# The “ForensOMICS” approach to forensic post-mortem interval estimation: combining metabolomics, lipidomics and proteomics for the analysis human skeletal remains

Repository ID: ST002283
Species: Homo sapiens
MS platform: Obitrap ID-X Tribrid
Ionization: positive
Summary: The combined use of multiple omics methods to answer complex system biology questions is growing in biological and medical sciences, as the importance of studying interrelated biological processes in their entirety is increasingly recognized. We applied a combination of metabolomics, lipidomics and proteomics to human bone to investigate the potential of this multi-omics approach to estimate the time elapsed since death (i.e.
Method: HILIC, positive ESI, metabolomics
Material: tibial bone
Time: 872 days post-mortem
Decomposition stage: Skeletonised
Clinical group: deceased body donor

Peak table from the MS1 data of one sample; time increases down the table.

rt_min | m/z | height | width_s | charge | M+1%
5.86 | 624.955 | 6.1e4 | 7 | - | -
5.86 | 198.148 | 5.9e4 | 5 | - | -
5.86 | 572.932 | 5.9e4 | 5 | - | -
5.86 | 729.589 | 5.8e4 | 13 | - | -
5.86 | 651.788 | 5.0e4 | 5 | - | -
5.86 | 225.084 | 4.9e4 | 7 | - | -
5.86 | 910.122 | 4.8e4 | 9 | - | -
5.86 | 583.743 | 4.7e4 | 7 | - | -
5.86 | 277.215 | 4.7e4 | 8 | - | -
5.86 | 379.248 | 4.4e4 | 22 | - | -
5.86 | 598.418 | 4.1e4 | 5 | - | -
5.86 | 967.662 | 4.1e4 | 14 | 2 | 114
5.86 | 357.176 | 4.0e4 | 8 | - | -
5.87 | 524.373 | 7.5e4 | 31 | - | -
5.87 | 622.439 | 7.4e4 | 19 | - | -
5.87 | 280.096 | 5.5e4 | 18 | - | -
5.87 | 683.498 | 4.6e4 | 4 | - | -
5.89 | 159.112 | 5.2e4 | 8 | - | -
5.89 | 217.002 | 4.0e4 | 8 | - | -
5.90 | 194.117 | 1.9e5 | 8 | - | -
5.90 | 564.070 | 5.5e4 | 14 | - | -
5.91 | 534.051 | 1.3e5 | 38 | - | -
5.91 | 156.101 | 1.1e5 | 8 | - | -
5.91 | 880.111 | 1.1e5 | 14 | - | -
5.91 | 771.049 | 8.4e4 | 27 | - | -
5.91 | 369.176 | 6.3e4 | 12 | - | -
5.91 | 386.203 | 5.7e4 | 13 | - | -
5.91 | 313.149 | 5.5e4 | 7 | - | -
5.91 | 279.169 | 3.8e4 | 7 | - | -
5.93 | 171.112 | 7.9e4 | 14 | - | -
5.94 | 166.072 | 4.3e5 | 7 | - | -
5.94 | 187.118 | 5.4e4 | 7 | - | -
5.95 | 476.305 | 4.8e5 | 71 | - | -
5.95 | 689.991 | 3.5e5 | 29 | - | -
5.95 | 682.495 | 3.1e5 | 103 | - | -
5.95 | 734.018 | 2.8e5 | 31 | - | -
5.95 | 638.470 | 2.6e5 | 35 | - | -
5.95 | 836.085 | 2.2e5 | 10 | - | -
5.95 | 491.874 | 1.2e5 | 14 | - | -
5.95 | 836.587 | 1.1e5 | 10 | - | -
5.95 | 489.313 | 9.9e4 | 52 | - | -
5.95 | 626.061 | 9.3e4 | 2 | - | -
5.95 | 583.074 | 7.8e4 | 10 | - | -
5.95 | 120.055 | 6.9e4 | 5 | - | -
5.95 | 666.128 | 6.2e4 | 9 | - | -
5.95 | 554.392 | 6.1e4 | 12 | - | -
5.95 | 556.440 | 5.9e4 | 8 | - | -
5.95 | 627.100 | 4.6e4 | 16 | - | -
5.95 | 950.723 | 4.6e4 | 7 | - | -
5.95 | 885.547 | 4.5e4 | 8 | - | -
5.96 | 612.424 | 4.9e4 | 22 | - | -
6.00 | 130.097 | 2.9e5 | 4 | - | -
6.00 | 668.480 | 2.1e5 | 7 | - | -
6.00 | 592.418 | 1.5e5 | 25 | - | -
6.00 | 636.778 | 1.0e5 | 4 | - | -
6.00 | 116.106 | 9.4e4 | 6 | - | -
6.00 | 880.612 | 9.2e4 | 9 | - | -
6.00 | 408.185 | 7.3e4 | 13 | - | -
6.00 | 597.749 | 6.0e4 | 5 | - | -
6.00 | 364.149 | 5.4e4 | 9 | - | -
6.00 | 556.354 | 4.7e4 | 4 | - | -
6.00 | 602.942 | 4.6e4 | 7 | - | -
6.00 | 655.078 | 4.4e4 | 6 | - | -
6.00 | 350.326 | 4.3e4 | 27 | - | -
6.00 | 176.102 | 4.2e4 | 5 | - | -
6.00 | 716.435 | 4.1e4 | 5 | - | -
6.00 | 627.435 | 4.0e4 | 6 | - | -
6.01 | 126.054 | 4.2e5 | 9 | - | -
6.03 | 822.069 | 1.1e5 | 9 | - | -
6.03 | 174.013 | 4.9e4 | 6 | - | -
6.03 | 325.037 | 3.9e4 | 6 | - | -
6.04 | 583.074 | 7.2e4 | 16 | - | -
6.05 | 569.067 | 6.0e4 | 5 | - | -
6.05 | 666.466 | 5.7e4 | 18 | - | -
6.05 | 302.231 | 4.8e4 | 6 | - | -
6.05 | 385.378 | 4.1e4 | 4 | - | -
6.05 | 543.339 | 4.0e4 | 9 | - | -
6.06 | 129.065 | 6.8e4 | 5 | - | -
6.07 | 294.105 | 4.2e4 | 18 | - | -
6.07 | 608.383 | 2.0e5 | 91 | - | -
6.07 | 173.459 | 1.8e5 | 14 | - | -
6.07 | 800.558 | 9.3e4 | 9 | - | -
6.07 | 104.106 | 9.1e4 | 8 | - | -
6.07 | 272.123 | 9.1e4 | 10 | - | -
6.07 | 866.095 | 7.7e4 | 20 | 2 | 75
6.07 | 511.828 | 7.3e4 | 7 | - | -
6.07 | 533.840 | 7.1e4 | 4 | - | -
6.07 | 332.330 | 6.9e4 | 8 | - | -
6.07 | 887.607 | 6.9e4 | 5 | - | -
6.07 | 464.430 | 6.0e4 | 7 | - | -
6.07 | 611.720 | 5.4e4 | 10 | - | -
6.07 | 445.789 | 5.1e4 | 11 | - | -
6.07 | 968.164 | 4.8e4 | 4 | - | -
6.07 | 174.148 | 4.6e4 | 10 | - | -
6.07 | 637.112 | 4.3e4 | 10 | - | -
6.07 | 864.531 | 4.0e4 | 6 | - | -
6.07 | 197.091 | 4.0e4 | 9 | - | -
6.07 | 430.263 | 3.9e4 | 5 | - | -
6.10 | 112.086 | 4.8e5 | 3 | - | -
6.10 | 305.156 | 9.3e4 | 3 | - | -
6.10 | 315.227 | 7.0e4 | 7 | - | -
6.10 | 837.087 | 5.9e4 | 7 | - | -
6.10 | 231.169 | 5.6e4 | 7 | - | -
6.10 | 172.152 | 4.2e4 | 13 | - | -
6.10 | 680.804 | 3.8e4 | 22 | - | -
6.12 | 239.102 | 9.4e4 | 10 | - | -
6.12 | 252.095 | 6.4e4 | 8 | - | -
6.12 | 131.094 | 5.4e4 | 8 | - | -
6.12 | 469.862 | 3.9e4 | 23 | - | -
6.14 | 147.112 | 9.7e4 | 6 | - | -
6.15 | 130.086 | 5.2e4 | 6 | - | -
6.16 | 151.086 | 4.1e4 | 7 | - | -
6.16 | 113.090 | 3.9e4 | 8 | - | -
6.17 | 256.128 | 1.3e5 | 12 | - | -
6.17 | 665.795 | 6.1e4 | 7 | - | -
6.17 | 201.098 | 4.4e4 | 5 | - | -
6.19 | 841.521 | 1.3e5 | 16 | - | -
6.19 | 607.428 | 1.3e5 | 4 | - | -
6.19 | 180.101 | 9.9e4 | 6 | - | -
6.19 | 627.434 | 5.3e4 | 11 | - | -
6.19 | 481.261 | 4.9e4 | 11 | - | -
6.19 | 437.235 | 4.5e4 | 25 | - | -
6.19 | 525.286 | 4.1e4 | 13 | - | -
6.19 | 968.165 | 3.9e4 | 4 | - | -
6.20 | 149.128 | 2.5e5 | 7 | - | -
6.20 | 196.069 | 4.5e4 | 5 | - | -
6.21 | 278.110 | 8.8e4 | 12 | - | -
6.21 | 430.264 | 3.8e4 | 52 | - | -
6.22 | 204.159 | 1.1e5 | 7 | - | -
6.24 | 273.216 | 2.0e5 | 6 | 1 | 15
6.24 | 493.984 | 1.2e5 | 43 | - | -
6.24 | 271.139 | 4.7e4 | 6 | - | -
6.24 | 232.190 | 4.5e4 | 11 | - | -
6.25 | 293.121 | 6.7e4 | 5 | - | -
6.25 | 254.113 | 6.3e4 | 6 | - | -
6.26 | 173.461 | 6.3e4 | 4 | - | -
6.30 | 217.129 | 4.4e5 | 5 | 1 | 8
6.30 | 155.053 | 2.2e5 | 6 | - | -
6.30 | 159.112 | 5.1e4 | 6 | - | -
6.30 | 146.117 | 4.5e4 | 13 | - | -
6.30 | 259.176 | 4.4e4 | 5 | - | -
6.31 | 511.326 | 1.2e5 | 57 | - | -
6.31 | 577.867 | 1.0e5 | 41 | - | -
6.31 | 423.274 | 7.8e4 | 29 | - | -
6.33 | 126.054 | 4.3e5 | 40 | - | -
6.33 | 204.128 | 4.2e4 | 7 | - | -
6.34 | 537.675 | 2.9e5 | 34 | 1 | 24
6.34 | 621.391 | 2.6e5 | 44 | 2 | 52
6.34 | 567.025 | 2.5e5 | 22 | 1 | 24
6.34 | 523.334 | 2.2e5 | 36 | - | -
6.34 | 687.932 | 1.8e5 | 36 | - | -
6.34 | 643.906 | 1.8e5 | 45 | - | -
6.34 | 533.339 | 1.5e5 | 22 | - | -
6.34 | 555.352 | 1.3e5 | 36 | - | -
6.34 | 479.308 | 1.3e5 | 25 | - | -
6.34 | 464.298 | 1.1e5 | 16 | - | -
6.34 | 410.787 | 1.0e5 | 7 | - | -
6.34 | 710.447 | 9.7e4 | 24 | - | -
6.34 | 305.156 | 9.7e4 | 6 | - | -
6.34 | 582.370 | 9.2e4 | 26 | - | -
6.34 | 754.472 | 9.0e4 | 23 | - | -
6.34 | 524.707 | 7.9e4 | 3 | - | -
6.34 | 598.084 | 7.5e4 | 5 | - | -
6.34 | 210.112 | 7.1e4 | 6 | - | -
6.34 | 907.560 | 6.1e4 | 11 | - | -
6.34 | 519.041 | 6.1e4 | 5 | - | -
6.34 | 539.717 | 5.8e4 | 13 | - | -
6.34 | 474.290 | 5.1e4 | 11 | - | -
6.34 | 864.535 | 5.1e4 | 10 | - | -
6.34 | 422.383 | 4.3e4 | 10 | - | -
6.34 | 385.379 | 4.1e4 | 14 | - | -
6.34 | 757.033 | 4.1e4 | 29 | - | -
6.34 | 492.376 | 3.9e4 | 11 | - | -
6.34 | 627.100 | 3.9e4 | 4 | - | -
6.34 | 171.137 | 3.9e4 | 2 | - | -
6.34 | 261.130 | 3.9e4 | 16 | - | -
6.35 | 599.378 | 1.8e5 | 43 | - | -
6.36 | 144.982 | 3.0e5 | 63 | - | -
6.36 | 140.081 | 9.2e4 | 5 | - | -
6.36 | 182.128 | 5.3e4 | 5 | - | -
6.36 | 289.236 | 4.8e4 | 12 | - | -
6.38 | 464.633 | 6.2e4 | 30 | - | -
6.39 | 137.070 | 4.5e5 | 7 | - | -
6.39 | 549.265 | 8.9e4 | 6 | - | -
6.39 | 479.642 | 6.0e4 | 24 | - | -
6.40 | 640.402 | 8.4e4 | 22 | - | -
6.40 | 412.218 | 5.6e4 | 5 | - | -
6.40 | 804.486 | 5.3e4 | 5 | - | -
6.42 | 160.108 | 1.6e5 | 6 | - | -
6.42 | 508.993 | 1.1e5 | 17 | - | -
6.42 | 445.287 | 9.6e4 | 32 | - | -
6.42 | 325.955 | 8.5e4 | 4 | - | -
6.42 | 203.015 | 7.4e4 | 6 | - | -
6.42 | 204.159 | 6.9e4 | 6 | - | -
6.42 | 275.978 | 6.5e4 | 5 | - | -
6.42 | 636.444 | 5.9e4 | 5 | - | -
6.42 | 227.175 | 4.6e4 | 9 | - | -
6.42 | 277.215 | 3.8e4 | 6 | - | -
6.44 | 565.822 | 5.6e4 | 5 | - | -
6.44 | 199.118 | 5.3e4 | 6 | - | -
6.44 | 600.381 | 5.2e4 | 21 | - | -
6.45 | 303.883 | 1.7e5 | 12 | - | -
6.45 | 570.711 | 8.1e4 | 3 | - | -
6.45 | 523.668 | 7.1e4 | 40 | - | -
6.46 | 712.328 | 4.9e4 | 6 | - | -
6.46 | 929.573 | 4.7e4 | 34 | - | -
6.47 | 508.324 | 2.3e5 | 42 | - | -
6.47 | 731.456 | 2.1e5 | 43 | 1 | 37
6.48 | 665.417 | 2.6e5 | 53 | - | -
6.48 | 643.404 | 2.3e5 | 59 | - | -
6.48 | 709.443 | 2.3e5 | 33 | - | -
6.48 | 538.009 | 1.9e5 | 40 | - | -
6.48 | 797.495 | 1.7e5 | 34 | - | -
6.48 | 582.035 | 1.5e5 | 23 | - | -
6.48 | 611.051 | 1.4e5 | 23 | 3 | 85
6.48 | 567.694 | 9.6e4 | 16 | - | -
6.48 | 494.318 | 6.7e4 | 38 | 3 | 46
6.48 | 684.428 | 3.9e4 | 11 | - | -
6.49 | 655.412 | 7.2e4 | 10 | - | -
6.49 | 328.161 | 4.9e4 | 5 | - | -
6.49 | 646.969 | 4.8e4 | 5 | - | -
6.50 | 555.854 | 8.2e4 | 22 | - | -
6.50 | 274.273 | 5.1e4 | 48 | - | -
6.51 | 625.727 | 9.8e4 | 27 | - | -
6.52 | 863.534 | 8.6e4 | 25 | - | -
6.52 | 159.149 | 5.0e4 | 4 | - | -
6.53 | 493.649 | 2.1e5 | 33 | - | -
6.53 | 478.974 | 1.3e5 | 55 | - | -
6.53 | 597.045 | 7.8e4 | 36 | - | -
6.53 | 537.192 | 7.5e4 | 5 | - | -
6.53 | 609.385 | 6.4e4 | 74 | - | -
6.53 | 820.510 | 5.5e4 | 28 | - | -
6.53 | 569.067 | 4.9e4 | 14 | - | -
6.53 | 538.286 | 4.8e4 | 6 | - | -
6.53 | 134.071 | 4.2e4 | 6 | - | -
6.53 | 106.086 | 3.8e4 | 6 | - | -
6.54 | 515.210 | 2.2e5 | 6 | 1 | 26
6.54 | 523.000 | 2.1e5 | 34 | - | -
6.54 | 776.485 | 8.9e4 | 23 | - | -
6.54 | 666.420 | 7.2e4 | 16 | - | -
6.54 | 269.112 | 4.8e4 | 5 | - | -
6.55 | 475.218 | 4.0e4 | 6 | - | -
6.58 | 229.154 | 1.9e5 | 7 | 1 | 14
6.61 | 538.344 | 9.2e4 | 26 | - | -
6.61 | 173.462 | 5.2e4 | 2 | - | -
6.62 | 596.376 | 1.7e5 | 19 | - | -
6.62 | 552.685 | 1.7e5 | 38 | 3 | 59
6.62 | 753.971 | 1.4e5 | 37 | - | -
6.62 | 655.747 | 4.2e4 | 19 | - | -
6.63 | 775.482 | 2.0e5 | 34 | 2 | 81
6.63 | 655.078 | 7.8e4 | 15 | - | -
6.63 | 644.407 | 7.6e4 | 30 | - | -
6.63 | 908.063 | 6.5e4 | 7 | - | -
6.63 | 842.524 | 5.8e4 | 24 | - | -
6.63 | 952.089 | 5.0e4 | 4 | - | -
6.63 | 669.753 | 4.5e4 | 16 | 3 | 159
6.65 | 687.430 | 2.7e5 | 34 | 1 | 36
6.65 | 552.350 | 2.1e5 | 40 | - | -
6.65 | 567.360 | 2.0e5 | 33 | - | -
6.65 | 508.659 | 1.9e5 | 32 | - | -
6.65 | 173.460 | 1.7e5 | 3 | - | -
6.65 | 797.997 | 1.7e5 | 17 | - | -
6.65 | 596.711 | 1.5e5 | 23 | - | -
6.65 | 626.062 | 1.4e5 | 6 | 3 | 75
6.65 | 599.880 | 1.2e5 | 34 | - | -
6.65 | 864.036 | 9.6e4 | 25 | - | -
6.65 | 192.138 | 9.4e4 | 60 | - | -
6.65 | 886.049 | 8.2e4 | 5 | 2 | 72
6.65 | 611.720 | 7.6e4 | 17 | - | -
6.65 | 684.762 | 5.8e4 | 9 | - | -
6.65 | 514.389 | 5.3e4 | 5 | - | -
6.65 | 892.540 | 4.6e4 | 4 | - | -
6.65 | 578.368 | 4.5e4 | 16 | - | -
6.65 | 147.114 | 4.4e4 | 3 | - | -
6.65 | 519.041 | 4.0e4 | 3 | 3 | 107
6.66 | 238.079 | 2.6e5 | 7 | - | -
6.66 | 753.469 | 1.9e5 | 41 | - | -
6.66 | 665.919 | 1.7e5 | 40 | - | -
6.66 | 581.701 | 1.6e5 | 37 | - | -
6.66 | 134.117 | 1.0e5 | 5 | - | -
6.66 | 798.498 | 7.2e4 | 25 | - | -
6.66 | 467.300 | 6.9e4 | 10 | - | -
6.66 | 261.155 | 5.5e4 | 6 | - | -
6.66 | 784.488 | 5.2e4 | 8 | - | -
6.67 | 216.097 | 2.2e5 | 6 | - | -
6.67 | 731.958 | 1.7e5 | 16 | - | -
6.67 | 199.071 | 1.4e5 | 6 | - | -
6.67 | 819.508 | 1.4e5 | 29 | 2 | 76
6.67 | 467.802 | 6.6e4 | 4 | - | -
6.67 | 142.049 | 3.8e4 | 3 | - | -
6.68 | 640.737 | 7.9e4 | 24 | - | -
6.68 | 189.123 | 4.3e4 | 5 | - | -
6.70 | 314.181 | 4.1e4 | 5 | - | -
6.71 | 641.071 | 4.4e4 | 39 | - | -
6.71 | 171.112 | 4.2e4 | 9 | - | -
6.73 | 259.201 | 2.8e5 | 5 | 1 | 15
6.74 | 159.149 | 1.7e5 | 4 | - | -
6.74 | 652.409 | 1.5e5 | 72 | - | -
6.74 | 184.133 | 8.2e4 | 7 | - | -
6.74 | 428.213 | 7.4e4 | 5 | - | -
6.74 | 885.547 | 7.2e4 | 31 | - | -
6.74 | 173.128 | 5.3e4 | 6 | - | -
6.76 | 245.160 | 2.1e5 | 6 | - | -
6.76 | 185.128 | 4.3e4 | 6 | - | -
6.77 | 344.145 | 5.8e4 | 8 | - | -
6.79 | 160.133 | 7.5e4 | 7 | - | -
6.79 | 571.247 | 4.7e4 | 3 | - | -
6.80 | 145.097 | 4.6e5 | 37 | - | -
6.80 | 712.328 | 3.2e5 | 4 | 1 | 30
6.80 | 160.107 | 2.7e5 | 5 | - | -
6.80 | 709.945 | 2.0e5 | 10 | - | -
6.80 | 114.066 | 1.2e5 | 5 | - | -
6.80 | 771.049 | 1.0e5 | 2 | - | -
6.80 | 211.082 | 8.4e4 | 5 | - | -
6.80 | 740.462 | 7.1e4 | 60 | 1 | 35
6.80 | 179.117 | 7.1e4 | 6 | - | -
6.80 | 345.231 | 6.4e4 | 2 | - | -
6.80 | 864.535 | 6.3e4 | 3 | - | -
6.80 | 144.101 | 5.8e4 | 5 | - | -
6.80 | 126.066 | 5.2e4 | 3 | - | -
6.80 | 877.662 | 5.1e4 | 13 | - | -
6.80 | 673.494 | 5.0e4 | 13 | - | -
6.80 | 848.516 | 4.9e4 | 7 | - | -
6.80 | 398.203 | 4.8e4 | 5 | - | -
6.80 | 568.028 | 4.7e4 | 6 | - | -
6.80 | 866.096 | 4.6e4 | 15 | - | -
6.80 | 554.392 | 4.4e4 | 21 | - | -
6.80 | 646.968 | 4.4e4 | 9 | - | -
6.80 | 804.489 | 4.1e4 | 9 | - | -
6.80 | 114.127 | 4.1e4 | 9 | - | -
6.80 | 713.008 | 4.1e4 | 5 | - | -
6.80 | 666.129 | 4.0e4 | 8 | - | -
6.80 | 269.210 | 4.0e4 | 12 | - | -
6.83 | 985.448 | 4.1e4 | 3 | - | -
6.84 | 515.210 | 4.3e5 | 6 | 1 | 26
6.84 | 537.192 | 8.6e4 | 5 | - | -
6.84 | 269.112 | 7.8e4 | 6 | - | -
6.85 | 538.286 | 1.6e5 | 7 | 1 | 30
6.85 | 546.139 | 7.6e4 | 6 | - | -
6.85 | 592.145 | 6.0e4 | 5 | 1 | 32
6.85 | 475.217 | 5.5e4 | 6 | - | -
6.87 | 126.055 | 3.6e5 | 10 | - | -
6.87 | 172.133 | 2.2e5 | 5 | - | -
6.87 | 538.343 | 9.1e4 | 6 | - | -
6.87 | 130.122 | 6.1e4 | 5 | - | -
6.87 | 141.983 | 5.5e4 | 14 | - | -
6.87 | 289.060 | 4.8e4 | 5 | - | -
6.87 | 519.776 | 4.7e4 | 28 | - | -
6.87 | 757.033 | 3.9e4 | 8 | - | -
6.89 | 428.797 | 7.0e4 | 14 | - | -
6.89 | 214.154 | 4.2e4 | 5 | - | -
6.90 | 489.805 | 2.5e5 | 33 | - | -
6.90 | 495.813 | 2.3e5 | 34 | - | -
6.90 | 173.461 | 1.7e5 | 3 | - | -
6.90 | 696.435 | 1.4e5 | 69 | - | -
6.90 | 842.023 | 1.1e5 | 3 | - | -
6.90 | 638.971 | 7.2e4 | 6 | - | -
6.90 | 451.789 | 6.6e4 | 9 | - | -
6.90 | 178.122 | 5.9e4 | 9 | - | -
6.90 | 598.083 | 5.2e4 | 8 | - | -
6.90 | 822.571 | 5.1e4 | 5 | - | -
6.90 | 651.482 | 4.3e4 | 7 | - | -
6.90 | 713.007 | 4.2e4 | 8 | - | -
6.90 | 514.389 | 4.2e4 | 5 | - | -
6.91 | 696.010 | 4.2e4 | 9 | - | -
6.92 | 213.134 | 6.9e4 | 6 | - | -
6.92 | 127.072 | 5.9e4 | 6 | - | -
6.95 | 188.128 | 1.5e5 | 8 | - | -
6.95 | 132.101 | 1.2e5 | 6 | - | -
6.95 | 180.101 | 5.8e4 | 6 | - | -
6.95 | 142.991 | 4.4e4 | 8 | - | -
6.95 | 103.086 | 4.1e4 | 11 | - | -
6.95 | 144.982 | 2.2e5 | 25 | - | -
6.95 | 288.166 | 7.8e4 | 5 | - | -
6.97 | 140.959 | 5.3e4 | 6 | - | -
6.99 | 203.102 | 5.5e4 | 4 | - | -
6.99 | 258.929 | 4.3e4 | 5 | - | -
7.01 | 172.133 | 6.8e4 | 6 | - | -
7.04 | 197.139 | 1.4e5 | 6 | - | -
7.04 | 132.113 | 7.0e4 | 4 | - | -
7.05 | 178.143 | 1.3e5 | 5 | - | -
7.05 | 155.081 | 6.1e4 | 6 | - | -
7.05 | 297.216 | 5.5e4 | 4 | - | -
7.06 | 330.165 | 3.8e5 | 6 | - | -
7.06 | 126.054 | 2.9e5 | 7 | - | -
7.06 | 512.821 | 2.5e5 | 14 | 1 | 14
7.06 | 470.810 | 1.8e5 | 13 | 1 | 16
7.06 | 488.821 | 7.0e4 | 14 | - | -
7.06 | 487.810 | 6.2e4 | 15 | - | -
7.06 | 375.223 | 3.8e4 | 5 | - | -
7.07 | 453.784 | 3.4e5 | 4 | - | -
7.07 | 492.815 | 3.0e5 | 14 | 1 | 16
7.07 | 570.711 | 2.5e5 | 10 | 1 | 24
7.07 | 173.460 | 2.0e5 | 3 | - | -
7.07 | 469.799 | 2.0e5 | 5 | - | -
7.07 | 521.771 | 1.9e5 | 57 | - | -
7.07 | 410.787 | 1.3e5 | 4 | - | -
7.07 | 427.813 | 1.2e5 | 10 | - | -
7.07 | 687.638 | 1.1e5 | 4 | - | -
7.07 | 312.154 | 9.6e4 | 5 | - | -
